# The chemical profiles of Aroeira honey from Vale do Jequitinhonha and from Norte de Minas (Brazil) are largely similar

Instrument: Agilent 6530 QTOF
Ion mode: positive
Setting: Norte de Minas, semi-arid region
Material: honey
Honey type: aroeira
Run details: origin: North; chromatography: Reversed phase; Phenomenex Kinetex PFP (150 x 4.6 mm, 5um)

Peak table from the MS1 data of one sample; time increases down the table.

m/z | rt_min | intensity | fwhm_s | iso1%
441.802 | 1.17 | 1.1e3 | 40 | -
195.911 | 1.18 | 1.2e3 | 2 | -
135.117 | 1.18 | 1.0e3 | 6 | -
135.080 | 1.18 | 1.0e3 | 12 | -
250.087 | 1.20 | 1.8e3 | 7 | -
110.069 | 1.20 | 1.6e3 | 4 | -
110.009 | 1.20 | 1.1e3 | 4 | -
371.316 | 1.21 | 1.7e3 | 30 | -
419.315 | 1.22 | 2.1e3 | 7 | -
133.064 | 1.22 | 1.4e3 | 6 | -
121.102 | 1.22 | 1.3e3 | 4 | -
152.057 | 1.22 | 1.0e3 | 7 | -
127.038 | 1.23 | 2.4e3 | 7 | -
382.147 | 1.23 | 1.5e3 | 12 | -
203.053 | 1.23 | 2.9e3 | 8 | -
117.935 | 1.23 | 9.4e2 | 9 | -
141.002 | 1.25 | 9.7e2 | 12 | -
115.039 | 1.26 | 1.4e3 | 6 | -
447.345 | 1.26 | 9.5e2 | 7 | -
125.024 | 1.27 | 1.0e3 | 6 | -
207.030 | 1.27 | 9.9e2 | 6 | -
122.097 | 1.29 | 4.3e3 | 3 | 8
109.944 | 1.29 | 1.9e3 | 3 | -
167.034 | 1.30 | 2.5e3 | 37 | -
279.159 | 1.30 | 2.4e3 | 14 | 32
111.045 | 1.30 | 1.9e3 | 24 | -
113.060 | 1.30 | 1.7e3 | 4 | -
107.070 | 1.30 | 1.6e3 | 2 | -
924.014 | 1.30 | 1.6e3 | 8 | -
329.173 | 1.30 | 1.4e3 | 5 | -
213.185 | 1.30 | 1.3e3 | 6 | -
107.085 | 1.30 | 1.1e3 | 5 | -
124.039 | 1.30 | 1.0e3 | 10 | -
273.186 | 1.31 | 2.3e3 | 8 | -
297.241 | 1.31 | 1.6e3 | 5 | -
265.251 | 1.31 | 1.1e3 | 3 | -
105.034 | 1.32 | 1.6e3 | 12 | -
273.184 | 1.33 | 2.4e3 | 9 | -
943.992 | 1.33 | 9.5e2 | 3 | -
161.096 | 1.34 | 1.1e3 | 7 | -
166.958 | 1.35 | 2.2e3 | 10 | -
129.054 | 1.35 | 1.6e3 | 44 | -
127.073 | 1.35 | 1.3e3 | 18 | -
281.247 | 1.35 | 9.6e2 | 6 | -
179.070 | 1.36 | 1.9e3 | 39 | -
152.979 | 1.37 | 1.6e3 | 26 | -
137.965 | 1.39 | 1.1e3 | 15 | -
110.071 | 1.39 | 1.8e3 | 16 | -
154.973 | 1.42 | 1.0e3 | 7 | -
165.902 | 1.44 | 1.0e3 | 8 | -
122.052 | 1.45 | 2.0e3 | 14 | -
109.943 | 1.46 | 2.0e3 | 3 | -
125.929 | 1.46 | 1.8e3 | 4 | -
107.069 | 1.46 | 1.5e3 | 2 | -
106.972 | 1.46 | 1.3e3 | 13 | -
279.159 | 1.47 | 2.7e3 | 20 | -
109.101 | 1.47 | 1.7e3 | 6 | -
315.157 | 1.47 | 1.3e3 | 4 | -
113.059 | 1.47 | 1.3e3 | 3 | -
213.185 | 1.47 | 1.2e3 | 10 | -
392.288 | 1.48 | 1.8e3 | 23 | -
255.269 | 1.48 | 1.7e3 | 4 | -
329.170 | 1.48 | 1.5e3 | 4 | -
297.238 | 1.48 | 1.5e3 | 6 | -
124.038 | 1.48 | 1.4e3 | 4 | -
175.919 | 1.48 | 1.2e3 | 17 | -
163.039 | 1.48 | 1.2e3 | 3 | -
223.095 | 1.48 | 9.6e2 | 3 | -
297.242 | 1.49 | 1.9e3 | 8 | -
271.205 | 1.49 | 1.4e3 | 6 | -
271.264 | 1.49 | 1.1e3 | 6 | -
135.080 | 1.50 | 1.3e3 | 5 | -
943.989 | 1.50 | 1.0e3 | 6 | -
133.064 | 1.53 | 1.3e3 | 5 | -
161.095 | 1.54 | 1.0e3 | 3 | -
198.930 | 1.54 | 1.0e3 | 19 | -
353.300 | 1.55 | 1.1e3 | 5 | -
124.963 | 1.55 | 9.8e2 | 20 | -
325.271 | 1.57 | 9.5e2 | 6 | -
241.944 | 1.58 | 2.4e3 | 45 | -
141.002 | 1.58 | 1.4e3 | 10 | -
168.954 | 1.59 | 9.7e2 | 2 | -
142.906 | 1.59 | 9.4e2 | 9 | -
112.999 | 1.59 | 9.4e2 | 9 | -
104.009 | 1.60 | 1.8e3 | 7 | -
122.096 | 1.61 | 3.3e3 | 4 | -
109.944 | 1.61 | 3.0e3 | 3 | -
315.155 | 1.61 | 1.7e3 | 6 | -
107.070 | 1.61 | 1.6e3 | 3 | -
271.263 | 1.61 | 9.8e2 | 5 | -
151.030 | 1.61 | 1.1e3 | 4 | -
125.928 | 1.61 | 1.0e3 | 3 | -
121.101 | 1.61 | 9.5e2 | 4 | -
329.173 | 1.62 | 1.7e3 | 9 | -
101.060 | 1.62 | 1.1e3 | 7 | -
271.208 | 1.63 | 1.1e3 | 9 | -
175.919 | 1.64 | 1.2e3 | 5 | -
331.320 | 1.64 | 9.9e2 | 19 | -
102.946 | 1.66 | 1.0e3 | 12 | -
250.086 | 1.66 | 1.3e3 | 15 | -
216.941 | 1.66 | 1.1e3 | 15 | -
257.247 | 1.66 | 9.7e2 | 4 | -
141.003 | 1.67 | 1.6e3 | 19 | -
109.029 | 1.68 | 2.0e3 | 20 | -
341.267 | 1.68 | 1.2e3 | 17 | -
273.219 | 1.71 | 9.9e2 | 10 | -
118.086 | 1.71 | 2.8e3 | 54 | -
141.001 | 1.71 | 1.3e3 | 6 | -
419.316 | 1.72 | 1.5e3 | 30 | -
134.942 | 1.72 | 1.3e3 | 4 | -
126.965 | 1.72 | 1.2e3 | 6 | -
137.964 | 1.72 | 1.1e3 | 26 | -
309.122 | 1.74 | 9.7e2 | 17 | -
122.948 | 1.74 | 9.4e2 | 7 | -
325.273 | 1.75 | 1.3e3 | 7 | -
122.096 | 1.77 | 2.6e3 | 5 | -
122.967 | 1.77 | 2.1e3 | 40 | -
244.941 | 1.77 | 2.1e3 | 64 | -
109.943 | 1.77 | 1.9e3 | 4 | -
125.928 | 1.77 | 1.0e3 | 6 | -
175.919 | 1.79 | 1.1e3 | 20 | -
315.156 | 1.80 | 9.6e2 | 10 | -
152.979 | 1.81 | 1.5e3 | 24 | -
353.303 | 1.81 | 1.3e3 | 38 | -
371.318 | 1.81 | 1.2e3 | 7 | -
193.930 | 1.82 | 1.2e3 | 39 | -
122.054 | 1.82 | 1.8e3 | 19 | -
144.102 | 1.85 | 1.1e3 | 7 | -
126.988 | 1.85 | 1.0e3 | 5 | -
129.101 | 1.85 | 9.4e2 | 13 | -
188.878 | 1.86 | 1.0e3 | 6 | -
279.159 | 1.88 | 2.1e3 | 25 | -
250.087 | 1.88 | 1.1e3 | 21 | -
234.148 | 1.89 | 1.4e3 | 59 | -
371.318 | 1.91 | 9.4e2 | 3 | -
122.948 | 1.92 | 9.5e2 | 9 | -
142.906 | 1.93 | 1.2e3 | 10 | -
273.184 | 1.93 | 1.4e3 | 6 | -
392.288 | 1.93 | 1.2e3 | 13 | -
102.012 | 1.93 | 9.6e2 | 3 | -
109.943 | 1.94 | 2.1e3 | 3 | -
122.097 | 1.94 | 2.1e3 | 4 | -
121.029 | 1.95 | 2.2e3 | 18 | -
125.927 | 1.95 | 1.2e3 | 3 | -
113.059 | 1.95 | 1.1e3 | 4 | -
315.159 | 1.95 | 9.9e2 | 4 | -
107.069 | 1.95 | 9.3e2 | 6 | -
140.955 | 1.98 | 2.2e3 | 7 | -
114.065 | 1.98 | 1.2e3 | 4 | -
156.929 | 1.98 | 9.6e2 | 14 | -
154.975 | 1.99 | 9.9e2 | 7 | -
273.187 | 2.00 | 1.1e3 | 5 | -
441.799 | 2.01 | 1.2e3 | 9 | -
371.314 | 2.01 | 1.0e3 | 11 | -
105.034 | 2.02 | 9.4e2 | 15 | -
112.956 | 2.03 | 1.5e3 | 4 | -
113.964 | 2.04 | 2.1e3 | 7 | -
279.157 | 2.04 | 2.0e3 | 9 | -
116.931 | 2.04 | 1.5e3 | 18 | -
140.957 | 2.04 | 2.4e3 | 53 | -
233.136 | 2.04 | 9.7e2 | 4 | -
120.907 | 2.05 | 1.0e3 | 7 | -
143.969 | 2.07 | 2.7e3 | 6 | -
109.944 | 2.07 | 2.3e3 | 2 | -
273.183 | 2.07 | 1.3e3 | 5 | -
105.070 | 2.07 | 9.5e2 | 4 | -
122.096 | 2.08 | 2.2e3 | 4 | -
429.244 | 2.08 | 1.6e3 | 6 | -
192.934 | 2.08 | 1.5e3 | 5 | -
924.012 | 2.08 | 1.2e3 | 6 | -
224.906 | 2.08 | 9.6e2 | 4 | -
161.980 | 2.09 | 3.0e3 | 7 | -
393.298 | 2.09 | 2.7e3 | 10 | 27
174.966 | 2.09 | 2.2e3 | 4 | -
156.960 | 2.09 | 2.1e3 | 4 | -
347.134 | 2.09 | 1.9e3 | 4 | -
315.157 | 2.09 | 1.6e3 | 6 | -
116.995 | 2.09 | 1.5e3 | 5 | -
329.171 | 2.09 | 1.4e3 | 4 | -
236.931 | 2.09 | 1.4e3 | 4 | -
103.945 | 2.09 | 1.3e3 | 3 | -
180.880 | 2.09 | 1.2e3 | 8 | -
160.110 | 2.09 | 1.0e3 | 10 | -
186.040 | 2.09 | 1.0e3 | 3 | -
317.115 | 2.09 | 9.8e2 | 4 | -
178.884 | 2.09 | 9.5e2 | 6 | -
188.915 | 2.09 | 4.3e3 | 3 | -
234.935 | 2.09 | 3.5e3 | 4 | -
110.960 | 2.09 | 2.9e3 | 2 | -
190.910 | 2.09 | 2.6e3 | 3 | -
175.932 | 2.09 | 2.5e3 | 2 | -
100.956 | 2.09 | 2.1e3 | 13 | -
180.902 | 2.09 | 2.0e3 | 3 | -
176.929 | 2.09 | 1.8e3 | 3 | -
104.941 | 2.09 | 1.8e3 | 5 | -
129.021 | 2.09 | 1.8e3 | 3 | -
145.012 | 2.09 | 1.7e3 | 5 | -
213.960 | 2.09 | 1.6e3 | 3 | -
113.008 | 2.09 | 1.6e3 | 4 | -
154.968 | 2.09 | 1.6e3 | 3 | -
110.976 | 2.09 | 1.5e3 | 7 | -
176.963 | 2.09 | 1.4e3 | 4 | -
114.969 | 2.09 | 1.4e3 | 5 | -
155.022 | 2.09 | 1.3e3 | 3 | -
140.915 | 2.09 | 1.3e3 | 3 | -
135.081 | 2.09 | 1.2e3 | 14 | -
166.898 | 2.09 | 1.2e3 | 3 | -
201.077 | 2.09 | 1.2e3 | 3 | -
200.973 | 2.09 | 1.1e3 | 2 | -
231.037 | 2.09 | 1.1e3 | 4 | -
147.961 | 2.09 | 1.1e3 | 3 | -
203.929 | 2.09 | 1.0e3 | 4 | -
143.055 | 2.10 | 4.0e3 | 3 | -
146.959 | 2.10 | 3.5e3 | 5 | -
181.903 | 2.10 | 2.8e3 | 3 | -
204.886 | 2.10 | 2.2e3 | 6 | -
249.047 | 2.10 | 2.2e3 | 4 | -
128.023 | 2.10 | 1.9e3 | 4 | -
179.904 | 2.10 | 1.7e3 | 4 | -
118.994 | 2.10 | 1.2e3 | 4 | -
441.298 | 2.10 | 1.2e3 | 12 | -
103.973 | 2.10 | 1.0e3 | 6 | -
240.942 | 2.11 | 2.4e3 | 63 | -
109.028 | 2.11 | 2.1e3 | 7 | -
129.004 | 2.11 | 1.7e3 | 5 | -
167.893 | 2.11 | 1.3e3 | 4 | -
239.018 | 2.11 | 9.9e2 | 7 | -
172.873 | 2.12 | 2.4e3 | 4 | -
122.951 | 2.12 | 1.4e3 | 9 | -
154.907 | 2.12 | 1.3e3 | 5 | -
164.901 | 2.12 | 1.1e3 | 6 | -
148.954 | 2.12 | 1.1e3 | 5 | -
118.965 | 2.13 | 9.7e2 | 6 | -
279.159 | 2.14 | 1.8e3 | 5 | -
149.055 | 2.14 | 1.6e3 | 4 | -
218.930 | 2.14 | 1.1e3 | 5 | -
371.315 | 2.14 | 9.8e2 | 6 | -
152.903 | 2.15 | 1.9e3 | 6 | -
241.943 | 2.15 | 1.8e3 | 16 | -
273.185 | 2.15 | 1.3e3 | 7 | -
151.028 | 2.15 | 1.0e3 | 11 | -
381.144 | 2.15 | 3.2e3 | 6 | -
138.964 | 2.15 | 2.7e3 | 5 | -
419.312 | 2.15 | 1.3e3 | 4 | -
180.974 | 2.15 | 1.0e3 | 9 | -
122.968 | 2.16 | 1.9e3 | 6 | -
116.930 | 2.17 | 1.6e3 | 4 | -
137.966 | 2.17 | 9.9e2 | 8 | -
140.955 | 2.18 | 2.2e3 | 6 | -
118.086 | 2.18 | 1.8e3 | 4 | -
134.893 | 2.18 | 1.6e3 | 5 | -
106.972 | 2.18 | 9.7e2 | 6 | -
122.052 | 2.19 | 1.4e3 | 6 | -
441.803 | 2.19 | 1.3e3 | 5 | -
382.147 | 2.19 | 1.2e3 | 6 | -
127.072 | 2.19 | 1.1e3 | 5 | -
198.931 | 2.20 | 1.1e3 | 3 | -
274.140 | 2.20 | 1.1e3 | 4 | -
309.164 | 2.21 | 1.1e3 | 6 | -
400.172 | 2.21 | 1.1e3 | 4 | -
409.272 | 2.22 | 3.1e3 | 6 | 42
431.242 | 2.22 | 1.8e3 | 6 | -
196.876 | 2.23 | 1.4e3 | 5 | -
254.813 | 2.23 | 1.3e3 | 3 | -
313.212 | 2.23 | 1.2e3 | 5 | -
125.928 | 2.23 | 9.4e2 | 3 | -
124.923 | 2.24 | 2.9e3 | 3 | -
266.843 | 2.24 | 2.7e3 | 3 | -
258.900 | 2.24 | 2.5e3 | 2 | -
276.873 | 2.24 | 2.1e3 | 2 | -
457.272 | 2.24 | 1.8e3 | 6 | -
122.096 | 2.24 | 1.8e3 | 4 | -
212.851 | 2.25 | 4.1e3 | 4 | -
336.843 | 2.25 | 3.1e3 | 3 | -
280.818 | 2.25 | 3.0e3 | 2 | -
292.846 | 2.25 | 2.2e3 | 2 | -
282.816 | 2.25 | 2.2e3 | 2 | -
320.868 | 2.25 | 1.5e3 | 3 | -
432.768 | 2.25 | 1.3e3 | 3 | -
516.727 | 2.25 | 1.3e3 | 3 | -
272.976 | 2.25 | 1.1e3 | 4 | -
116.891 | 2.25 | 1.0e3 | 3 | -
331.129 | 2.25 | 1.7e3 | 5 | -
369.276 | 2.25 | 1.3e3 | 6 | -
430.243 | 2.26 | 3.7e3 | 6 | -
518.137 | 2.26 | 2.6e3 | 3 | -
345.148 | 2.27 | 1.8e3 | 7 | -
331.133 | 2.27 | 1.4e3 | 7 | -
202.069 | 2.28 | 3.2e3 | 3 | -
426.089 | 2.28 | 1.0e3 | 3 | -
400.166 | 2.28 | 9.7e2 | 2 | -
246.096 | 2.29 | 3.8e3 | 2 | -
356.086 | 2.29 | 3.0e3 | 4 | -
168.075 | 2.29 | 1.5e3 | 5 | -
330.128 | 2.29 | 1.5e3 | 4 | -
471.215 | 2.29 | 1.2e3 | 7 | -
416.065 | 2.29 | 1.0e3 | 3 | -
329.171 | 2.29 | 9.6e2 | 5 | -
270.098 | 2.30 | 1.6e3 | 4 | -
180.086 | 2.30 | 1.4e3 | 4 | -
279.159 | 2.30 | 1.2e3 | 8 | -
374.164 | 2.30 | 1.0e3 | 5 | -
502.162 | 2.30 | 9.9e2 | 7 | -
526.172 | 2.31 | 2.5e3 | 7 | -
220.108 | 2.31 | 2.4e3 | 4 | -
254.115 | 2.31 | 1.8e3 | 5 | -
110.009 | 2.31 | 1.5e3 | 7 | -
186.076 | 2.31 | 9.9e2 | 5 | -
190.099 | 2.31 | 3.4e3 | 8 | -
266.125 | 2.31 | 2.4e3 | 3 | -
340.112 | 2.31 | 2.4e3 | 5 | -
131.930 | 2.31 | 2.3e3 | 6 | -
349.160 | 2.31 | 2.0e3 | 4 | -
386.166 | 2.31 | 1.8e3 | 7 | -
114.057 | 2.31 | 1.8e3 | 4 | -
122.966 | 2.31 | 1.5e3 | 10 | -
189.091 | 2.31 | 1.4e3 | 5 | -
122.060 | 2.31 | 1.3e3 | 4 | -
133.927 | 2.31 | 1.3e3 | 5 | -
152.903 | 2.31 | 1.2e3 | 7 | -
277.106 | 2.31 | 1.1e3 | 3 | -
228.086 | 2.31 | 9.4e2 | 5 | -
118.920 | 2.32 | 3.6e3 | 6 | -
413.267 | 2.32 | 3.5e3 | 9 | -
138.963 | 2.32 | 2.4e3 | 7 | -
166.959 | 2.32 | 1.2e3 | 7 | -
403.135 | 2.32 | 1.0e3 | 6 | -
294.119 | 2.33 | 3.4e3 | 4 | 14
302.143 | 2.33 | 2.3e3 | 4 | -
128.951 | 2.33 | 2.2e3 | 6 | -
152.070 | 2.33 | 1.8e3 | 7 | -
366.139 | 2.33 | 1.2e3 | 4 | -
464.187 | 2.33 | 1.1e3 | 3 | -
527.175 | 2.33 | 9.6e2 | 4 | -
272.117 | 2.34 | 1.9e3 | 6 | -
140.957 | 2.34 | 1.7e3 | 6 | -
120.953 | 2.34 | 1.4e3 | 7 | -
356.155 | 2.34 | 1.2e3 | 6 | -
130.009 | 2.34 | 1.1e3 | 5 | -
106.972 | 2.34 | 1.0e3 | 7 | -
100.956 | 2.34 | 9.5e2 | 4 | -
232.132 | 2.35 | 3.2e3 | 7 | -
113.964 | 2.35 | 1.5e3 | 4 | -
118.086 | 2.35 | 1.5e3 | 8 | -
393.297 | 2.35 | 1.4e3 | 9 | -
261.110 | 2.35 | 1.4e3 | 8 | -
193.929 | 2.35 | 1.1e3 | 5 | -
141.959 | 2.35 | 1.0e3 | 6 | -
390.188 | 2.36 | 3.8e3 | 3 | -
301.017 | 2.36 | 2.4e3 | 2 | -
303.155 | 2.36 | 1.3e3 | 3 | -
362.085 | 2.36 | 1.0e3 | 3 | -
579.224 | 2.36 | 9.8e2 | 4 | -
247.129 | 2.36 | 3.9e3 | 5 | -
169.008 | 2.36 | 2.6e3 | 4 | -
445.087 | 2.36 | 2.4e3 | 2 | -
280.996 | 2.36 | 2.0e3 | 3 | -
249.045 | 2.36 | 2.0e3 | 3 | -
463.173 | 2.36 | 1.9e3 | 10 | -
444.168 | 2.36 | 1.1e3 | 8 | -
279.039 | 2.37 | 2.7e3 | 3 | -
316.996 | 2.37 | 2.7e3 | 4 | -
351.211 | 2.37 | 2.4e3 | 4 | -
229.120 | 2.37 | 2.1e3 | 5 | -
346.091 | 2.37 | 2.0e3 | 5 | -
332.967 | 2.37 | 2.0e3 | 5 | -
404.095 | 2.37 | 1.6e3 | 4 | -
274.090 | 2.38 | 4.3e3 | 2 | -
497.057 | 2.38 | 3.9e3 | 4 | -
154.134 | 2.38 | 3.8e3 | 3 | -
218.102 | 2.38 | 3.7e3 | 6 | -
398.165 | 2.38 | 2.9e3 | 6 | -
451.030 | 2.38 | 2.9e3 | 7 | -
368.156 | 2.38 | 2.6e3 | 9 | -
314.135 | 2.38 | 2.3e3 | 4 | -
130.992 | 2.38 | 2.2e3 | 2 | -
126.948 | 2.38 | 2.2e3 | 4 | -
492.173 | 2.38 | 2.0e3 | 4 | -
254.996 | 2.38 | 1.8e3 | 3 | -
524.138 | 2.38 | 1.8e3 | 3 | -
214.107 | 2.38 | 1.6e3 | 2 | -
378.140 | 2.38 | 1.5e3 | 6 | -
239.019 | 2.38 | 1.4e3 | 3 | -
189.015 | 2.38 | 1.4e3 | 3 | -
418.137 | 2.38 | 1.3e3 | 3 | -
419.081 | 2.38 | 1.2e3 | 3 | -
292.130 | 2.38 | 1.1e3 | 5 | -
202.071 | 2.39 | 3.7e3 | 5 | -
330.118 | 2.39 | 3.7e3 | 4 | -
216.980 | 2.39 | 3.6e3 | 5 | -
412.181 | 2.39 | 3.4e3 | 4 | -
578.218 | 2.39 | 3.3e3 | 5 | -
122.096 | 2.39 | 3.2e3 | 2 | -
272.963 | 2.39 | 2.8e3 | 4 | -
442.191 | 2.39 | 2.7e3 | 3 | -
437.056 | 2.39 | 2.6e3 | 4 | -
121.029 | 2.39 | 2.5e3 | 7 | -
476.187 | 2.39 | 2.3e3 | 5 | -
510.180 | 2.39 | 2.2e3 | 4 | -
111.053 | 2.39 | 2.0e3 | 7 | -
